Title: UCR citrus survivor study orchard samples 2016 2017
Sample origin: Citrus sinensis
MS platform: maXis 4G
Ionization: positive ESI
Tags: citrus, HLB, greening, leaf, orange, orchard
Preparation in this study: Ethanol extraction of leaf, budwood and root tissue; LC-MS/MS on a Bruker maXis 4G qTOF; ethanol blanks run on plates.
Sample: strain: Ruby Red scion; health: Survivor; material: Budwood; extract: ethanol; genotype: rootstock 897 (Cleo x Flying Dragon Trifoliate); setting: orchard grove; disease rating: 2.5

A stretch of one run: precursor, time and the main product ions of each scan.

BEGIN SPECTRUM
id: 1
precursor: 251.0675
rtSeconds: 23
#mz intensity
89.0234 17.9
120.9645 9.4
174.9856 7.7
176.9400 8.5
186.0172 7.7
188.9620 13.7
191.9468 7.3
196.9822 14.5
198.0088 12.8
218.9880 11.5
228.9764 9.0
232.9874 5.6
234.9548 17.5
235.9329 10.3
236.0029 11.5
241.0219 12.4
251.0706 100.0
END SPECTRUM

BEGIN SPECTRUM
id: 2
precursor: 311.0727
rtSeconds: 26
#mz intensity
75.0440 9.8
129.0714 6.8
156.9564 5.9
168.0374 6.8
170.9933 7.4
174.9849 4.1
217.9338 7.1
223.0487 3.8
228.9863 5.9
234.9335 7.1
234.9833 4.4
242.9071 4.4
251.0735 8.9
257.0878 5.0
263.9201 5.3
269.0921 12.4
271.0959 7.4
283.0444 8.3
286.9925 6.2
291.0074 8.9
294.2114 6.5
294.9170 4.7
303.3795 7.1
306.9290 5.9
311.0711 100.0
END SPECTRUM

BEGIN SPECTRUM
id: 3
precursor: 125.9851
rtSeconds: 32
#mz intensity
84.9585 100.0
97.0048 5.1
99.0005 7.2
102.9673 10.6
108.9853 8.9
125.9854 9.8
END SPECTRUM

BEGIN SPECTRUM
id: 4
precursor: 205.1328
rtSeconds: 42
#mz intensity
142.9847 11.2
145.0458 10.3
157.0657 7.9
159.8577 11.2
159.9053 7.9
160.0744 100.0
161.0764 10.3
170.0388 9.8
170.0574 21.5
171.0491 11.7
175.0047 8.4
176.0174 22.0
185.0658 9.8
192.0361 12.2
192.0628 15.4
193.0481 15.4
194.0440 15.0
END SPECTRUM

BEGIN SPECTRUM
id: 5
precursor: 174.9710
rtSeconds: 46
#mz intensity
106.9919 8.5
128.1702 9.9
130.0933 5.4
134.9427 5.8
138.9501 7.5
138.9956 7.1
142.0633 5.8
151.0132 12.9
156.9614 9.2
161.0310 11.2
163.0574 11.2
174.9730 100.0
END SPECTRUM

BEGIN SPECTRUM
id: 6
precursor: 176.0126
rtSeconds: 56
#mz intensity
111.0851 52.6
117.9790 23.7
130.9619 27.6
132.0022 35.5
140.9451 35.5
141.9535 39.5
150.0123 32.9
156.9380 30.3
156.9612 46.1
158.0034 100.0
170.0057 40.8
176.0130 30.3
END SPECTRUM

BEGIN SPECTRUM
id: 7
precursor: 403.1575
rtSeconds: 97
#mz intensity
105.0190 2.4
105.0301 2.5
124.9938 1.8
145.0522 2.1
166.0807 2.0
169.1279 1.9
177.0117 2.1
177.0530 10.2
203.0749 1.9
203.1105 1.9
208.0706 2.1
220.0611 2.6
229.0885 2.6
237.0138 2.2
240.0943 2.3
243.0963 1.9
244.0593 1.9
249.0675 2.0
289.0890 2.8
296.0669 2.1
321.9577 2.7
333.0779 3.5
335.0835 2.8
337.0627 2.1
359.0766 2.0
393.8371 3.2
401.0481 2.0
403.1577 100.0
END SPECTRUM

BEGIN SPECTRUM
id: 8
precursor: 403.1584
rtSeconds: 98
#mz intensity
109.0569 6.3
112.0889 5.7
129.0538 4.8
130.0442 6.9
133.0563 4.8
134.9987 6.3
145.0295 4.4
145.0546 5.1
147.0544 4.4
157.0418 6.7
174.0247 4.4
177.0571 13.5
179.0652 5.9
187.9017 5.1
201.0776 5.9
205.0528 4.8
213.0349 4.9
213.0611 4.4
223.0754 4.8
227.0308 5.9
230.0873 5.1
238.0754 4.4
241.1439 5.3
259.1049 5.9
280.1013 5.3
281.9740 5.9
312.3824 4.8
403.1570 100.0
END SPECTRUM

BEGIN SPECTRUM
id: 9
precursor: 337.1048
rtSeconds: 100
#mz intensity
83.0514 7.8
109.0106 6.0
117.0682 4.5
129.1028 3.9
149.0575 5.6
158.0589 4.3
161.0191 7.3
177.0547 16.8
188.0657 3.7
193.0547 4.1
195.0148 3.9
196.9253 4.1
219.0165 9.1
236.0615 3.9
268.0172 3.7
285.0448 4.1
291.1358 5.4
312.1030 4.7
313.8901 4.3
317.9302 3.7
319.2873 6.5
320.1524 3.7
322.0294 4.7
322.9609 6.9
326.1310 5.6
329.0818 5.0
335.0966 3.7
337.1042 100.0
END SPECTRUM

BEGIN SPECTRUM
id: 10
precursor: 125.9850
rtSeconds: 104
#mz intensity
81.0719 9.4
84.9585 100.0
96.9996 5.5
100.9907 11.4
102.9692 26.7
104.9444 13.7
109.0285 9.4
END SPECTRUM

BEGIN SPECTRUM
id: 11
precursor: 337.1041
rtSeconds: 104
#mz intensity
87.0047 8.6
91.0518 14.6
105.0107 7.0
110.9738 7.0
120.0826 7.8
136.0602 6.8
149.0228 7.6
150.9693 8.1
159.0856 8.4
163.1488 6.8
177.0535 9.5
184.0657 6.5
188.9713 8.1
191.0204 8.4
195.0501 6.8
197.0419 6.2
201.0061 7.0
227.0262 9.2
266.0681 8.1
276.1119 8.1
291.0315 8.1
295.9358 7.8
296.9055 7.8
302.9942 9.5
305.1000 8.1
312.9315 14.6
318.0582 12.2
337.1020 100.0
END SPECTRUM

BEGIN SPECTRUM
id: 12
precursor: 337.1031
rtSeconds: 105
#mz intensity
85.0286 6.8
123.0551 5.1
127.0361 6.0
129.0613 6.2
129.1004 5.1
147.1129 6.8
152.0640 7.0
153.0149 7.2
172.0502 6.2
173.0421 5.8
174.9942 5.3
176.0367 9.1
176.0687 26.8
178.0460 6.0
194.0124 5.3
205.0415 5.1
207.0658 8.4
216.0291 6.0
244.9664 5.3
284.9381 6.0
294.9139 7.8
296.0260 6.4
296.0587 5.8
303.0779 9.3
304.1693 6.2
313.9350 5.6
335.1102 7.8
337.1031 100.0
END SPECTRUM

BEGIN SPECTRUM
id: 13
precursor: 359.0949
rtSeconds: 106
#mz intensity
97.0273 12.3
131.0472 12.8
142.9993 13.7
153.0179 42.7
165.9836 14.2
169.0554 16.6
177.0477 15.6
192.0423 16.6
207.0220 12.8
213.0075 13.3
221.0181 13.3
237.0256 17.5
238.0303 13.7
248.9575 17.5
259.0612 18.0
299.0142 21.3
311.0891 18.0
313.0173 17.1
318.0756 20.4
318.8125 19.0
327.0820 24.6
332.2968 14.7
336.0798 100.0
337.0953 24.6
338.0664 18.5
345.0306 25.1
353.0862 14.2
357.1144 23.7
END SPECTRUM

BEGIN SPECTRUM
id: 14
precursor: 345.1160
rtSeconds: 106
#mz intensity
91.0411 12.3
115.0824 11.1
121.0622 10.7
122.0396 17.2
158.9946 10.7
165.0884 9.0
173.0995 9.8
205.0782 10.7
215.0945 11.5
222.0943 9.4
231.0477 9.0
243.1666 9.4
248.9755 10.7
267.1357 10.7
270.0748 15.6
293.0986 13.1
295.0685 21.3
299.1345 12.3
301.1224 16.8
302.2652 11.1
303.0240 10.2
326.0783 11.1
327.1943 12.7
336.0835 14.8
342.9798 9.8
343.0841 12.3
343.2380 11.5
345.1171 100.0
END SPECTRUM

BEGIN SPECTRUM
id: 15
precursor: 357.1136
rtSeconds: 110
#mz intensity
103.0407 15.3
153.0084 19.5
157.0378 16.0
161.0087 12.2
177.0553 19.5
177.0768 12.6
187.0779 10.7
197.1183 16.0
202.0071 10.3
213.0251 10.7
214.0138 10.3
230.0352 12.2
243.0322 12.6
245.1039 12.2
251.0855 11.5
263.0228 11.1
273.0630 13.7
276.0882 11.5
279.0885 10.3
287.0370 41.6
289.0547 34.4
299.0274 17.6
310.0491 12.6
314.9249 10.3
332.0693 10.3
336.0835 12.6
339.1039 12.6
357.1098 100.0
END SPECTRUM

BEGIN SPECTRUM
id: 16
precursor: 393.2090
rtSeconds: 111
#mz intensity
85.0289 12.6
86.0934 10.7
121.0608 10.3
125.0932 12.6
127.0401 8.0
142.9991 8.0
146.0565 23.8
151.0766 15.3
167.0701 8.8
170.9557 8.0
177.0590 18.4
193.1920 8.8
205.0026 11.1
216.1394 10.0
226.0143 8.4
227.0457 17.2
230.0615 9.2
231.0851 9.2
237.0222 9.2
251.1027 13.4
279.8912 8.8
286.0453 15.3
291.0719 8.4
324.0386 10.7
338.0910 10.0
349.7330 8.0
356.0721 8.4
393.2068 100.0
END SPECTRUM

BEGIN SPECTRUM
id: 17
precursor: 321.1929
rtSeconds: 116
#mz intensity
131.0488 9.1
145.0295 25.9
149.0573 13.3
151.0260 10.8
153.0159 9.8
166.0885 14.0
177.0116 10.5
177.0536 100.0
177.9855 11.2
178.0258 8.4
178.0505 14.7
182.0740 9.8
191.0458 11.2
202.9834 10.1
206.0429 9.1
216.9652 11.5
238.9991 10.8
246.8961 12.6
247.1459 16.8
248.1281 12.2
259.0926 9.8
276.0851 11.5
281.0747 42.6
286.0798 16.8
299.0918 14.0
304.1663 11.5
308.0865 10.5
319.0655 9.1
END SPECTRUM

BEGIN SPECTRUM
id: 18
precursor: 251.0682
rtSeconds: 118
#mz intensity
85.0278 22.4
86.0991 9.4
87.0233 7.7
118.0634 11.7
120.0807 36.5
147.0495 9.4
153.1266 8.0
155.0307 10.0
170.9552 8.0
174.0468 10.7
178.0195 8.0
188.0717 22.4
189.0746 9.0
191.0696 9.4
194.0665 8.4
206.0810 93.3
207.0803 31.1
209.0568 9.0
215.1221 9.0
219.0112 9.0
222.0501 8.7
232.0668 11.7
234.9551 32.8
235.0368 25.8
237.0286 8.4
241.0607 9.4
244.0418 9.4
251.0665 100.0
END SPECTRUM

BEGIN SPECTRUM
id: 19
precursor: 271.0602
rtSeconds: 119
#mz intensity
120.0797 100.0
121.0832 11.9
162.0917 7.6
166.0848 16.8
172.0734 12.8
178.0517 9.4
188.0748 10.1
202.0858 38.8
206.0807 27.0
207.0818 16.3
219.0102 6.3
220.0614 18.5
222.0379 14.3
226.0856 6.8
227.0593 7.4
230.0838 7.8
234.0732 7.9
237.0664 10.9
238.0741 21.7
240.0543 36.0
246.0500 8.7
249.0660 17.1
252.0827 7.0
253.0829 7.1
254.0889 6.3
256.1350 36.1
264.0551 33.8
271.0598 48.7
END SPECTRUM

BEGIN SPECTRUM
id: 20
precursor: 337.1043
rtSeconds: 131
#mz intensity
127.0389 11.2
145.0250 6.1
149.0594 6.6
160.0512 6.3
163.0571 5.9
168.0724 6.6
174.9600 5.4
177.0039 11.2
177.0548 20.0
181.1217 6.6
205.0832 11.0
215.0388 5.1
241.0332 5.9
248.0705 9.5
249.1130 7.3
273.0186 5.4
278.0464 5.1
289.0641 5.1
291.1089 6.6
298.9983 6.1
299.0774 7.8
300.0831 5.9
304.0493 5.9
306.3121 7.6
314.0924 7.8
315.1025 7.8
330.3096 5.4
337.1063 100.0
END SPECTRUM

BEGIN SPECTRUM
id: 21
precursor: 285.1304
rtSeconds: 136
#mz intensity
83.0868 5.7
108.0874 4.4
129.0045 4.8
134.9722 5.3
147.0452 4.0
153.0569 5.1
158.9926 3.8
170.0570 5.1
195.0156 4.6
196.1680 3.6
205.0607 8.4
207.0668 4.6
207.1141 3.8
226.0391 4.6
227.8788 3.6
228.0610 5.0
228.0984 5.1
229.0435 3.8
229.0903 4.4
237.0246 4.6
243.0472 4.0
244.9100 5.0
247.0436 5.3
253.0909 5.7
258.0710 3.6
264.0781 13.9
271.0988 6.1
285.1274 100.0
END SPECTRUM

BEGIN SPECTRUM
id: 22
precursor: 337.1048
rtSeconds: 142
#mz intensity
75.0424 5.5
115.0853 5.3
120.0784 21.8
132.9504 5.7
133.1042 6.0
151.0437 8.1
153.0116 6.5
173.0948 5.3
175.0356 6.5
177.0556 17.2
201.0896 9.6
203.0253 7.2
224.0537 9.3
257.1569 7.7
273.0731 7.7
275.0602 6.2
283.0102 7.7
294.9280 8.9
299.0401 6.5
303.0556 5.7
314.9219 6.0
318.0626 8.9
319.0681 6.7
321.1357 6.7
326.0598 6.2
327.0749 9.3
335.0767 15.3
337.1031 100.0
END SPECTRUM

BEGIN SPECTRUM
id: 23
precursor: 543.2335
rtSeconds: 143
#mz intensity
145.0282 5.9
160.0767 9.8
175.0725 12.2
177.0547 24.2
178.0574 2.7
205.1288 3.3
208.0668 5.1
209.0783 2.3
213.0752 5.0
237.0288 3.5
267.1363 2.5
308.1337 6.5
336.1228 5.6
337.1232 4.2
352.0993 2.3
378.1527 2.5
392.9559 2.5
406.0023 2.6
406.9951 2.4
453.9428 2.6
498.5043 7.3
498.5934 2.4
507.5011 13.4
510.0010 6.3
519.0086 2.4
541.1897 3.3
541.2197 3.5
543.2339 100.0
END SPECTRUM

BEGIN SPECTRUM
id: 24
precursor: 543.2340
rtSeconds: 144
#mz intensity
137.0618 2.3
145.0279 5.4
160.0772 5.7
161.0788 2.1
175.0757 5.0
177.0539 18.6
178.0548 3.7
205.1342 2.5
207.0657 3.7
247.9294 2.0
282.0775 2.2
308.1269 2.1
321.0975 2.0
336.1245 3.4
337.1280 3.3
487.1397 1.9
498.1777 4.5
498.4927 7.5
507.4970 7.6
507.9665 2.9
508.0104 2.6
508.4985 1.9
510.0008 7.6
510.5057 2.9
519.0163 3.0
519.5149 1.9
541.2333 2.8
543.2338 100.0
END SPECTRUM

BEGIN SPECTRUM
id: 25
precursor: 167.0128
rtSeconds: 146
#mz intensity
84.9590 29.2
99.0762 12.3
102.9685 22.6
125.9874 100.0
143.9977 33.0
162.0044 66.0
END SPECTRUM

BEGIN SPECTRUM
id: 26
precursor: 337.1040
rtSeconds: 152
#mz intensity
100.0439 5.2
101.0619 5.4
116.9868 4.4
147.0492 6.0
154.9538 4.1
158.0328 4.9
158.0646 4.2
162.9911 4.9
175.0401 7.5
177.0549 10.6
177.9646 4.2
195.0495 4.7
207.0706 5.2
221.0557 4.2
248.0611 4.2
255.0623 6.9
262.0945 4.4
267.0210 5.9
276.0610 15.2
277.0618 8.7
300.0754 4.2
308.8176 4.6
309.0945 5.1
318.0985 5.6
321.0935 7.0
325.0504 4.9
325.1064 5.4
337.1024 100.0
END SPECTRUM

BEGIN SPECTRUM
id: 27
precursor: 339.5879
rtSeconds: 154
#mz intensity
127.0381 7.0
146.9998 12.8
153.0194 46.5
161.0070 6.7
170.9966 11.9
173.0268 9.1
177.0053 6.3
178.0544 6.5
185.0136 11.2
201.0037 6.5
203.0177 6.7
219.0168 33.3
237.0250 21.4
240.9993 6.0
245.0318 9.3
246.0516 6.5
261.0100 5.8
273.0750 100.0
274.0532 7.7
276.0609 8.4
286.0201 6.5
303.0469 8.4
310.0698 11.9
310.7273 6.3
318.9526 6.5
319.0761 38.4
321.0777 7.0
328.0828 54.2
END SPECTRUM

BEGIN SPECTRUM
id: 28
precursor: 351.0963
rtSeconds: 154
#mz intensity
124.9905 3.4
140.9866 2.4
147.0437 9.9
153.0170 33.0
158.9971 2.3
161.0099 4.7
179.0298 2.3
185.0105 2.9
189.0070 2.4
200.9999 3.5
203.0214 6.4
219.0164 11.4
237.0279 15.2
246.0450 2.6
273.0247 2.5
273.0748 75.6
274.0763 9.8
287.0389 2.2
289.0599 2.2
310.0721 8.5
319.0755 38.0
320.0822 2.3
328.0799 100.0
329.0323 2.7
329.0851 5.7
330.0364 2.3
347.0431 5.3
349.1406 3.0
END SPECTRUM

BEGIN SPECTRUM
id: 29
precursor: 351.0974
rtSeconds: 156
#mz intensity
112.9882 3.6
123.0413 3.0
124.9918 3.4
147.0436 9.3
149.0117 5.1
152.9866 4.2
153.0175 38.5
161.0112 5.5
189.0012 3.7
203.0251 6.1
219.0171 10.6
237.0284 16.2
246.0424 3.4
268.0520 3.9
273.0737 78.5
274.0794 4.5
276.0711 2.9
287.0420 3.5
291.0385 4.2
310.0802 6.1
319.0089 5.1
319.0755 18.0
328.0405 3.4
328.0813 100.0
329.0895 7.0
330.0804 4.2
347.0366 2.9
349.1444 3.5
END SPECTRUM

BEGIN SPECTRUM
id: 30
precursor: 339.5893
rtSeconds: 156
#mz intensity
98.9736 10.9
131.0914 7.8
147.0495 6.9
157.0616 8.4
163.0847 7.8
177.0067 15.6
205.1302 6.9
213.0509 8.6
222.0649 7.2
239.0367 6.9
253.0362 11.2
262.0302 9.8
272.0294 8.6
273.0694 16.1
287.0490 11.8
291.0427 7.2
292.9095 13.0
298.0135 11.8
298.8853 10.7
310.0674 8.9
312.0690 9.8
323.1341 8.9
324.9950 10.7
326.0663 100.0
327.0520 9.2
328.0799 11.8
335.0670 8.6
338.0051 8.6
END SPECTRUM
